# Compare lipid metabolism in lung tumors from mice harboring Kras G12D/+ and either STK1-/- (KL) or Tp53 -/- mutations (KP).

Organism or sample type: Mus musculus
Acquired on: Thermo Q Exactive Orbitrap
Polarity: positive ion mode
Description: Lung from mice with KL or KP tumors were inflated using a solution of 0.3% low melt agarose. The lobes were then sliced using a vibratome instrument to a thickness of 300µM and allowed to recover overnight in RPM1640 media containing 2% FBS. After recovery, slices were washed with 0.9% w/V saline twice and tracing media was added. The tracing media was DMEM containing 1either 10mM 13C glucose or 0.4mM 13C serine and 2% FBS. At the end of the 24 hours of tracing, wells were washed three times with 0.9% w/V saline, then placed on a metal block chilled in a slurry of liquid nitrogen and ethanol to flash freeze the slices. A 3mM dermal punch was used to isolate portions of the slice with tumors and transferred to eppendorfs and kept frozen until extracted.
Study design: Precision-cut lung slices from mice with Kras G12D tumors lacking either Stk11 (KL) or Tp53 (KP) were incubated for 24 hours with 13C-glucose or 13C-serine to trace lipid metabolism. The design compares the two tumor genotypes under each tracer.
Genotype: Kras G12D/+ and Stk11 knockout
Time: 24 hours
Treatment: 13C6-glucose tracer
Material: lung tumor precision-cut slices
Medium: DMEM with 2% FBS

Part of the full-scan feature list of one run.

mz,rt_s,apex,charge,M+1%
475.297,446,2.2e6,1,38
436.282,446,1.8e6,1,25
492.325,446,7.9e5,1,40
622.407,446,2.0e6,-,-
444.368,446,8.1e5,1,35
288.252,447,2.1e6,1,16
413.385,447,1.2e6,1,23
476.275,447,4.2e6,1,22
285.242,447,2.1e6,1,16
306.263,447,1.6e6,1,16
303.253,447,1.4e6,1,23
313.274,447,1.2e6,-,-
622.371,448,2.8e6,1,39
479.285,448,1.1e6,1,25
350.305,448,1.4e6,-,-
504.308,449,8.2e5,1,25
326.305,449,6.1e6,1,20
308.295,449,5.1e6,1,23
480.308,449,3.3e6,1,25
409.331,449,2.0e6,1,29
309.349,450,3.2e6,1,18
348.287,450,1.5e6,1,22
408.323,450,1.0e6,-,-
302.305,450,8.6e6,1,20
360.362,451,3.7e6,1,28
275.258,451,1.6e6,1,15
636.387,451,2.5e6,1,33
324.326,452,1.7e6,1,23
411.369,453,7.7e6,1,24
653.619,453,1.3e6,1,49
342.336,453,8.9e5,1,22
430.331,454,9.9e5,1,24
462.298,454,9.3e5,1,25
335.294,454,6.7e6,1,23
725.616,454,5.0e6,1,44
390.277,454,1.9e6,1,25
713.616,455,8.9e5,1,45
362.303,455,2.3e6,1,23
547.347,455,1.4e6,1,24
399.369,455,9.3e5,1,21
694.465,455,8.6e5,1,46
544.337,456,7.1e6,1,28
515.387,456,4.7e6,1,26
414.357,456,8.7e5,1,26
417.336,457,1.5e6,1,30
379.238,458,1.9e6,1,27
637.624,459,1.2e6,1,48
362.211,459,8.9e5,1,19
250.086,459,8.9e5,1,20
597.520,460,5.6e6,1,35
579.509,460,5.1e6,1,34
656.568,460,1.2e6,1,39
619.502,461,9.0e6,1,34
650.439,461,6.2e6,1,31
403.305,461,6.1e6,1,23
688.499,461,2.2e6,1,35
693.454,461,2.1e6,-,-
483.318,461,2.0e6,1,18
365.277,461,8.4e5,-,-
286.310,462,9.2e6,1,18
502.290,462,3.3e6,1,24
473.340,462,2.1e6,1,25
532.337,462,1.6e6,1,30
346.295,462,8.3e5,1,25
329.268,463,7.9e6,1,20
332.278,463,4.8e6,1,15
704.447,463,3.9e6,1,40
311.258,463,3.0e6,1,20
521.332,463,1.8e6,1,25
314.268,463,1.8e6,1,15
261.088,463,1.3e6,-,-
344.262,463,1.3e6,1,20
566.381,463,1.1e6,1,30
462.354,463,1.1e6,1,21
602.370,463,8.6e5,1,31
672.421,463,8.5e5,1,41
429.318,464,1.6e6,1,26
355.252,464,1.4e6,1,20
371.327,464,9.5e5,-,-
343.295,465,1.6e6,-,-
427.245,465,1.5e6,1,26
634.405,465,7.9e5,1,36
317.247,465,1.1e6,1,22
580.397,465,9.8e5,1,32
439.314,466,3.8e6,1,23
405.263,466,1.3e6,1,28
269.247,466,1.0e6,1,19
594.353,466,8.2e5,1,38
366.320,466,7.3e6,1,17
385.292,466,5.4e6,1,19
572.371,466,1.6e6,1,31
482.351,466,1.1e6,-,-
391.312,466,9.9e5,1,21
363.310,467,2.5e6,1,20
301.211,467,1.7e6,-,-
383.347,467,1.2e6,1,20
378.298,468,1.4e6,1,18
537.369,469,7.2e6,1,25
454.277,469,4.9e6,1,23
356.316,469,3.6e6,1,21
